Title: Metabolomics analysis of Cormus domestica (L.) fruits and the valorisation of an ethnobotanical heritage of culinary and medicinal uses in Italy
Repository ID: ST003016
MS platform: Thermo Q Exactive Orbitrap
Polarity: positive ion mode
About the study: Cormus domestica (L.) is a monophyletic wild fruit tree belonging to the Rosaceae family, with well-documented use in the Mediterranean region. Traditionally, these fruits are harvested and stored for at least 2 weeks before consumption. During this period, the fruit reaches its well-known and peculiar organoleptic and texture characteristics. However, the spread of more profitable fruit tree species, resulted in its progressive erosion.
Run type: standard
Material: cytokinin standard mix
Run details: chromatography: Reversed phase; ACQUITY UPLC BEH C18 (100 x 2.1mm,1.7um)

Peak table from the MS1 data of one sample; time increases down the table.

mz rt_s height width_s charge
188.9909 787 7.8e5 10 -
120.9590 787 7.2e5 14 -
366.8587 787 7.1e5 8 -
258.8914 787 7.0e5 9 -
131.9952 787 6.5e5 12 -
394.8069 787 6.3e5 4 -
174.1850 787 6.3e5 26 -
311.9366 787 5.7e5 5 -
114.9739 787 5.2e5 3 -
194.9797 787 4.9e5 9 -
187.9750 787 3.9e5 2 -
170.9441 787 1.6e6 11 -
317.1147 787 1.6e6 11 -
146.9484 787 1.5e6 11 -
109.9586 787 1.2e6 12 -
116.9479 787 6.6e5 15 -
164.9288 787 6.2e5 17 -
303.9398 787 5.9e5 7 -
430.8265 787 5.0e5 4 -
207.0015 787 2.6e6 11 -
329.9011 787 2.4e6 8 -
122.0962 787 2.1e6 29 -
162.0053 787 1.7e6 14 -
331.8977 787 1.2e6 7 -
209.0331 787 9.9e5 12 -
322.9045 787 9.6e5 11 -
195.0174 787 9.4e5 13 -
133.9725 787 5.7e5 12 -
908.7711 787 5.4e5 3 -
136.1119 787 4.8e5 3 -
386.8427 787 4.1e5 3 -
141.9557 788 2.3e6 12 -
160.9897 788 1.3e6 12 -
152.0081 788 1.1e6 2 -
290.9177 788 1.0e6 8 -
99.9604 788 9.8e5 11 -
119.9821 788 9.8e5 20 -
116.9718 788 9.4e5 10 -
161.9606 788 9.0e5 10 -
364.8607 788 7.6e5 9 -
160.9528 788 7.5e5 19 -
316.8586 788 6.3e5 7 -
139.9878 788 6.1e5 13 -
133.9586 788 6.1e5 23 -
76.0473 788 5.9e5 39 -
471.2710 788 5.5e5 4 -
169.0836 788 4.9e5 6 -
321.9074 788 4.4e5 3 -
647.4581 788 2.6e6 4 1
145.9542 788 2.3e6 14 -
921.7292 788 2.3e6 7 1
110.9781 788 1.2e6 11 -
288.8790 788 1.2e6 9 -
143.9526 788 1.1e6 9 -
174.9678 788 1.1e6 8 -
116.9914 788 8.5e5 10 -
161.9693 788 7.8e5 12 -
171.9587 788 7.2e5 9 -
98.9611 788 6.9e5 15 -
178.9997 788 6.7e5 16 -
410.2742 788 6.0e5 4 -
303.8768 788 5.2e5 4 -
307.8725 788 4.8e5 8 -
335.1249 788 4.5e5 3 -
192.9859 788 3.9e5 2 -
262.9159 788 2.2e6 12 -
905.7558 788 2.1e6 10 1
286.8825 788 2.0e6 10 -
107.9597 788 1.6e6 12 -
186.9812 788 1.1e6 12 -
145.9513 788 8.6e5 11 -
324.2166 788 8.4e5 30 -
255.1200 788 5.1e5 7 -
171.0738 788 4.4e5 4 -
160.0053 789 2.7e6 22 -
429.2397 789 2.3e6 13 -
685.4135 789 1.1e6 3 1
169.9602 789 9.0e5 11 -
146.0027 789 8.2e5 11 -
146.9739 789 8.1e5 27 -
176.9824 789 7.5e5 12 -
392.8101 789 7.0e5 9 -
341.8956 789 6.2e5 7 -
195.0989 789 5.5e5 2 -
318.9086 789 2.5e6 9 -
149.0182 789 1.9e6 6 -
192.9794 789 1.4e6 17 -
121.0437 789 1.1e6 7 -
171.9891 789 1.0e6 25 -
141.1384 789 9.7e5 109 -
907.7676 789 9.2e5 11 -
197.0104 789 9.2e5 20 -
292.9850 789 9.0e5 9 -
265.1794 789 6.0e5 12 -
249.1571 789 5.8e5 3 -
372.3186 789 5.0e5 6 -
100.0755 789 4.8e5 7 -
161.9856 789 4.7e5 6 -
160.9821 789 4.3e5 4 -
259.0662 789 2.4e6 12 -
409.2709 789 1.7e6 12 -
102.0912 789 1.7e6 8 -
181.0492 789 9.9e5 12 -
585.3546 789 9.8e5 10 -
130.1225 789 9.4e5 18 -
205.0859 789 9.0e5 9 -
191.0312 789 4.6e5 5 -
322.9512 789 3.8e5 3 -
320.9052 790 1.4e6 8 -
182.9020 790 8.8e5 18 -
290.8782 790 8.5e5 10 -
84.0807 790 7.3e5 15 -
333.0483 790 6.0e5 8 -
136.0732 790 5.8e5 8 -
144.9535 790 5.1e5 3 -
167.1067 790 4.8e5 4 -
279.0931 790 8.1e5 51 -
192.9920 790 5.5e5 5 -
419.3148 790 5.3e5 7 -
311.2572 790 5.0e5 3 -
135.0230 790 2.6e6 8 -
111.0204 790 8.0e5 13 -
430.2431 790 7.4e5 14 -
280.1621 790 6.6e5 8 -
217.1431 790 6.5e5 9 -
142.9563 790 5.4e5 4 -
103.9779 790 4.8e5 5 -
301.0749 790 4.0e5 3 -
112.0068 791 5.8e5 5 -
107.0282 791 5.8e5 18 -
184.9952 791 5.5e5 7 -
245.0505 791 4.6e5 4 -
195.1225 791 3.7e5 5 -
290.9542 791 3.6e5 2 -
149.9717 791 4.9e5 9 -
125.0959 791 4.8e5 6 -
192.9756 791 4.5e5 7 -
219.0262 791 1.3e6 12 -
154.0734 791 7.9e5 6 -
140.9463 791 6.0e5 2 -
205.0566 791 4.0e5 3 -
174.9879 792 7.1e5 7 -
199.9894 792 4.0e5 3 -
104.0704 792 4.0e5 3 -
136.0357 792 3.2e5 3 -
102.0993 792 2.3e6 135 -
178.9784 792 7.3e5 10 -
144.9536 792 4.2e5 3 -
167.9826 792 3.7e5 7 -
251.1251 792 3.4e5 2 -
140.0680 792 1.3e6 4 -
185.0310 792 4.7e5 3 -
270.9787 792 3.2e5 3 -
274.9680 793 5.7e5 3 -
152.0083 793 9.7e5 12 -
164.9901 793 5.3e5 5 -
140.9955 793 3.2e5 3 -
316.8738 793 7.6e5 9 -
156.0418 793 5.8e5 3 -
140.9466 793 5.5e5 3 -
142.9566 793 5.1e5 3 -
106.9994 793 3.6e5 2 -
292.9075 793 1.4e6 5 -
318.8710 793 1.3e6 6 -
294.9044 793 1.2e6 4 -
370.9235 793 1.1e6 4 -
320.8689 793 1.0e6 5 -
174.9691 793 7.8e5 2 -
241.0679 793 6.3e5 5 -
394.8900 793 6.1e5 3 -
322.8664 793 5.8e5 3 -
312.8757 793 4.4e5 4 -
310.8769 793 4.3e5 3 -
135.9924 793 4.0e5 6 -
140.0577 793 3.1e5 8 -
372.9202 794 8.8e5 3 -
296.9026 794 7.0e5 4 -
134.9189 794 6.2e5 3 -
262.8782 794 4.9e5 4 -
308.8799 794 4.9e5 4 -
260.8812 794 4.9e5 4 -
374.9191 794 4.0e5 3 -
396.8867 794 5.6e5 3 -
252.9604 794 5.0e5 4 -
130.9235 794 1.7e6 4 -
132.9204 794 1.6e6 4 -
235.0096 794 9.7e5 4 -
398.8849 794 4.9e5 3 -
386.8960 794 2.9e5 3 -
139.9237 795 5.9e5 5 -
134.9193 795 5.5e5 2 -
225.9995 795 5.4e5 3 -
165.9475 795 4.9e5 3 -
319.8697 795 4.5e5 3 -
202.9835 795 4.3e5 3 -
166.9456 795 2.1e6 4 -
173.9470 795 9.6e5 5 -
194.9756 795 9.0e5 5 -
196.9727 795 8.7e5 4 -
168.9424 795 8.0e5 4 -
238.9560 795 8.0e5 4 -
247.0161 795 6.0e5 2 -
317.8718 795 5.7e5 3 -
240.9527 795 5.6e5 2 -
315.8748 795 5.0e5 3 -
133.9759 795 4.0e5 2 -
198.9715 795 3.6e5 3 -
284.8757 795 3.5e5 2 -
308.8422 795 3.4e5 2 -
242.9518 795 3.0e5 2 -
75.0997 795 2.9e5 9 -
156.9541 795 2.1e6 2 -
214.9893 795 2.0e6 3 -
166.0021 795 1.4e6 3 -
171.9499 795 1.1e6 4 -
138.9832 795 1.1e6 3 -
149.0184 795 7.2e5 4 -
369.9241 795 6.0e5 3 -
237.9563 795 5.7e5 2 -
230.9616 795 5.0e5 2 -
80.9477 795 4.8e5 2 -
141.9208 795 4.8e5 4 -
123.0127 795 4.8e5 4 -
175.9456 795 4.5e5 3 -
153.9585 795 4.0e5 2 -
171.0094 795 3.6e5 2 -
165.9562 795 3.6e5 2 -
198.0284 795 3.5e5 1 -
162.0092 795 3.4e5 9 -
233.0000 795 3.4e5 2 -
181.9749 795 3.3e5 1 -
239.9619 795 3.3e5 2 -
291.9080 795 3.1e5 1 -
107.9666 795 3.1e5 2 -
161.9502 796 1.3e6 2 -
163.9479 796 7.3e5 2 -
156.9744 796 5.5e5 6 -
122.9293 796 4.3e5 3 -
188.9690 796 3.1e5 1 -
314.8748 796 3.9e5 3 -
233.1469 796 7.4e5 3 -
393.8903 796 2.9e5 2 -
199.9738 797 8.0e5 7 -
111.9817 797 5.1e5 9 -
395.8876 797 3.1e5 2 -
242.8802 797 9.0e5 6 -
237.8842 797 9.0e5 8 -
161.9140 797 7.5e5 10 -
145.9854 797 7.4e5 7 -
133.9614 797 6.3e5 22 -
161.0011 797 5.1e5 14 -
160.1806 797 4.7e5 3 -
239.8823 797 3.9e5 7 -
314.9208 797 3.0e5 4 -
143.9986 797 2.6e6 11 -
103.9554 797 2.6e6 15 -
182.9775 797 1.8e6 8 -
295.8746 797 1.4e6 4 -
247.8799 797 7.5e5 5 -
122.9612 797 7.2e5 7 -
246.8760 797 4.1e5 9 -
320.9054 797 3.7e5 6 -
192.0865 797 3.3e5 7 -
124.9594 797 3.2e5 7 -
167.9478 797 2.8e5 5 -
293.8771 798 1.5e6 7 -
312.9227 798 1.4e6 4 -
325.9033 798 1.3e6 6 -
176.0247 798 1.3e6 9 -
154.9762 798 1.2e6 7 -
327.9006 798 1.1e6 6 -
266.9247 798 9.2e5 5 -
190.0038 798 8.6e5 11 -
297.8726 798 8.5e5 5 -
286.8826 798 6.9e5 6 -
296.9091 798 6.2e5 5 -
301.9368 798 5.8e5 6 -
288.8793 798 4.0e5 6 -
201.9720 798 3.5e5 7 -
324.9039 798 3.5e5 5 -
287.9479 798 3.1e5 5 -
322.9044 798 3.0e5 5 -
271.9087 798 1.5e6 7 -
310.9245 798 1.5e6 4 -
287.9899 798 9.8e5 7 -
100.9317 798 7.3e5 28 -
278.8984 798 6.5e5 4 -
280.8966 798 5.7e5 5 -
289.9877 798 4.3e5 7 -
149.0183 798 4.1e5 3 -
268.9229 798 4.0e5 5 -
184.0895 798 3.3e5 18 -
259.9531 798 3.1e5 5 -
236.9066 798 2.9e5 6 -
157.9776 798 2.2e6 18 -
130.9628 798 1.7e6 24 -
165.9847 798 1.2e6 20 -
244.8783 798 1.1e6 6 -
136.9853 798 9.1e5 9 -
249.8781 798 6.1e5 5 -
252.9090 798 5.7e5 6 -
116.9906 798 4.3e5 11 -
253.9330 798 3.2e5 6 -
161.9977 798 2.7e5 10 -
105.9536 799 1.3e6 11 -
88.9682 799 9.1e5 27 -
163.9118 799 4.6e5 9 -
147.9836 799 3.2e5 8 -
156.0419 799 1.3e6 8 -
298.9071 799 6.1e5 5 -
217.0679 799 4.6e5 13 -
255.8949 799 4.4e5 7 -
254.9072 799 3.5e5 6 -
113.9766 799 2.8e5 8 -
165.9877 799 1.7e6 22 -
219.0263 799 1.2e6 11 -
174.9879 799 6.2e5 8 -
224.9139 799 3.5e5 5 -
127.0750 799 3.1e5 4 -
140.0680 799 2.4e6 12 -
182.0233 799 1.4e6 12 -
159.9616 799 1.1e6 21 -
171.9428 799 5.1e5 6 -
292.8776 799 4.8e5 5 -
247.0122 799 2.8e5 16 -
157.9633 800 2.0e6 23 -
143.0336 800 9.7e5 6 -
226.9124 800 2.9e5 7 -
149.9972 800 1.3e6 18 -
144.1018 800 3.6e5 37 -
86.9526 800 8.5e5 31 -
130.9794 800 2.7e5 10 -
87.9603 801 3.2e5 18 -
115.0388 801 1.1e6 6 -
284.9998 801 7.5e5 19 -
283.9991 802 3.8e5 18 -
302.9222 802 5.6e5 10 -
174.9879 802 4.9e5 2 -
137.9898 802 2.7e5 14 -
280.9953 803 1.1e6 17 -
120.9945 803 6.3e5 13 -
262.9848 803 3.5e5 22 -
145.9897 803 1.8e6 34 -
174.9878 803 4.1e5 1 -
127.0749 803 3.4e5 4 -
115.0388 804 1.2e6 2 -
143.0336 804 1.0e6 3 -
279.9480 804 2.7e5 12 -
180.0864 804 2.4e6 52 -
164.9770 804 7.2e5 30 -
194.0074 804 6.2e5 15 -
198.0970 805 2.2e6 24 -
282.9972 805 4.5e5 20 -
174.9881 805 4.1e5 14 -
119.9867 805 1.1e6 19 -
250.9714 805 5.5e5 59 -
115.0388 806 1.4e6 2 -
177.9923 806 5.0e5 21 -
168.0078 807 7.8e5 20 -
171.0332 807 2.1e6 29 -
175.9883 807 1.9e6 23 -
173.9613 807 3.8e5 28 -
251.9728 807 4.9e5 63 -
174.0320 808 9.1e5 27 -
272.9170 808 4.0e5 16 -
172.0324 809 2.1e6 26 1
252.9735 809 1.1e6 62 -
143.0337 810 1.4e6 7 -
161.9811 810 1.8e6 32 -
175.0254 810 1.4e6 26 -
133.9659 810 3.6e5 36 -
191.9718 811 1.5e6 42 -
164.9802 811 7.4e5 26 -
141.0024 812 8.1e5 44 -
178.9635 812 7.0e5 51 -
143.9985 812 5.1e5 6 -
117.9710 815 3.1e5 31 -
143.0337 817 1.5e6 8 -
269.2474 817 9.5e5 52 -
185.0126 817 3.7e5 45 -
184.9887 817 9.3e5 38 -
105.9711 819 3.1e5 43 -
90.9765 820 1.8e6 2 -
226.9513 820 3.9e5 2 -
186.9581 820 2.8e5 27 -
297.2787 820 9.3e5 52 -
105.9627 820 5.7e5 4 -
166.9636 820 5.0e5 42 -
186.0117 821 2.8e5 51 -
122.9737 822 1.8e6 42 -
162.9913 822 9.7e5 2 -
161.9727 822 4.1e5 39 -
162.9913 824 8.0e5 2 -
162.9914 825 8.3e5 2 -
299.2944 825 1.3e6 63 -
162.9914 828 7.4e5 3 -
148.9757 849 1.0e6 45 -
271.2630 850 1.8e6 58 1
120.9807 853 2.0e6 43 -
128.9336 854 3.2e5 38 -
